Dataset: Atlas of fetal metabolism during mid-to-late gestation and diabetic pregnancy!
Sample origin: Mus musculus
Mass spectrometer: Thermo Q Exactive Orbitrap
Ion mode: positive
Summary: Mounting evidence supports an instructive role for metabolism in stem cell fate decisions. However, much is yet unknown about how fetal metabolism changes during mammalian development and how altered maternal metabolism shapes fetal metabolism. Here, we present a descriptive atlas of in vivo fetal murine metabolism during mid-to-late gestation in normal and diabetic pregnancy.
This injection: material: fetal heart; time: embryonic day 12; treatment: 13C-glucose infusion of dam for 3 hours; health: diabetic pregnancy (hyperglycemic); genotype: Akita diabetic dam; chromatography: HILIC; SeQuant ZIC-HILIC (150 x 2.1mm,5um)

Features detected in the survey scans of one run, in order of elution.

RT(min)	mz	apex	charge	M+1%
5.29	74.0605	2.2e4	-	-
5.29	246.1094	2.2e4	-	-
5.29	243.1367	1.9e4	-	-
5.29	143.0448	1.8e4	-	-
5.29	215.1384	1.8e4	-	-
5.29	806.5658	1.5e4	-	-
5.34	116.1071	2.1e5	-	-
5.34	212.1042	1.2e5	-	-
5.34	348.1406	1.2e5	-	-
5.34	466.1181	5.2e4	-	-
5.34	316.1608	5.1e4	-	-
5.34	238.1276	3.6e4	-	-
5.34	158.0444	3.0e4	-	-
5.34	178.1069	2.5e4	-	-
5.34	235.1169	2.5e4	-	-
5.34	223.0955	1.9e4	-	-
5.34	146.0719	1.8e4	-	-
5.34	201.1592	1.4e4	-	-
5.40	175.0709	2.2e5	1	9
5.40	258.1188	1.7e5	1	12
5.40	616.1747	1.7e5	1	41
5.40	212.0607	1.5e5	-	-
5.40	212.0861	1.4e5	-	-
5.40	282.0823	1.2e5	1	11
5.40	396.1072	8.0e4	-	-
5.40	212.1112	7.8e4	-	-
5.40	222.0964	7.2e4	-	-
5.40	134.1002	7.2e4	-	-
5.40	529.2173	6.7e4	-	-
5.40	212.0736	6.1e4	-	-
5.40	266.1226	3.9e4	-	-
5.40	667.0854	3.8e4	-	-
5.40	278.1225	3.7e4	-	-
5.40	166.1070	3.5e4	-	-
5.40	135.1144	3.0e4	-	-
5.40	359.1834	3.0e4	-	-
5.40	227.1382	2.6e4	-	-
5.40	320.1691	2.6e4	-	-
5.40	248.0944	2.5e4	-	-
5.40	201.0810	2.5e4	-	-
5.40	238.0737	2.1e4	-	-
5.40	180.1589	2.0e4	-	-
5.40	111.0206	1.8e4	-	-
5.40	247.1020	1.7e4	-	-
5.40	171.1008	1.7e4	-	-
5.40	218.1016	1.5e4	-	-
5.45	224.1122	1.7e5	1	10
5.45	215.0936	8.0e4	-	-
5.45	210.0425	6.9e4	-	-
5.45	330.1301	6.5e4	-	-
5.45	206.1382	5.7e4	-	-
5.45	292.1493	5.6e4	-	-
5.45	134.1334	5.1e4	-	-
5.45	212.0639	5.1e4	-	-
5.45	277.0844	3.3e4	-	-
5.45	422.1039	3.2e4	-	-
5.45	198.1233	2.2e4	-	-
5.45	81.0452	1.7e4	-	-
5.45	212.3411	1.5e4	-	-
5.45	178.0351	1.4e4	-	-
5.50	212.0839	1.5e5	-	-
5.50	356.2166	1.4e5	1	18
5.50	212.1052	1.3e5	-	-
5.50	358.1053	6.8e4	-	-
5.50	218.1130	5.7e4	-	-
5.50	212.0783	5.0e4	-	-
5.50	188.0913	4.8e4	-	-
5.50	100.0395	4.6e4	-	-
5.50	312.1642	3.8e4	-	-
5.50	589.2185	3.6e4	-	-
5.50	187.0708	3.1e4	-	-
5.50	164.0735	2.6e4	-	-
5.50	245.0892	2.4e4	-	-
5.50	155.0099	2.2e4	-	-
5.50	339.1751	2.2e4	-	-
5.50	437.0415	2.2e4	-	-
5.50	127.0500	2.1e4	-	-
5.50	245.1123	1.9e4	-	-
5.50	373.1359	1.8e4	-	-
5.50	272.0884	1.5e4	-	-
5.50	184.1327	1.5e4	-	-
5.55	118.0818	1.7e5	-	-
5.55	400.1135	1.4e5	1	17
5.55	118.0529	1.2e5	-	-
5.55	118.0831	1.1e5	-	-
5.55	733.2531	9.7e4	1	46
5.55	399.3568	8.7e4	-	-
5.55	118.0499	8.4e4	-	-
5.55	288.2020	5.9e4	-	-
5.55	177.0865	3.5e4	-	-
5.55	500.2949	3.1e4	-	-
5.55	196.0963	2.6e4	-	-
5.55	196.0798	2.6e4	-	-
5.55	282.0479	2.5e4	-	-
5.55	244.0789	2.4e4	-	-
5.55	155.0559	2.3e4	-	-
5.55	376.1158	2.2e4	-	-
5.55	306.1899	1.8e4	-	-
5.55	618.1803	1.8e4	-	-
5.55	416.0870	1.8e4	-	-
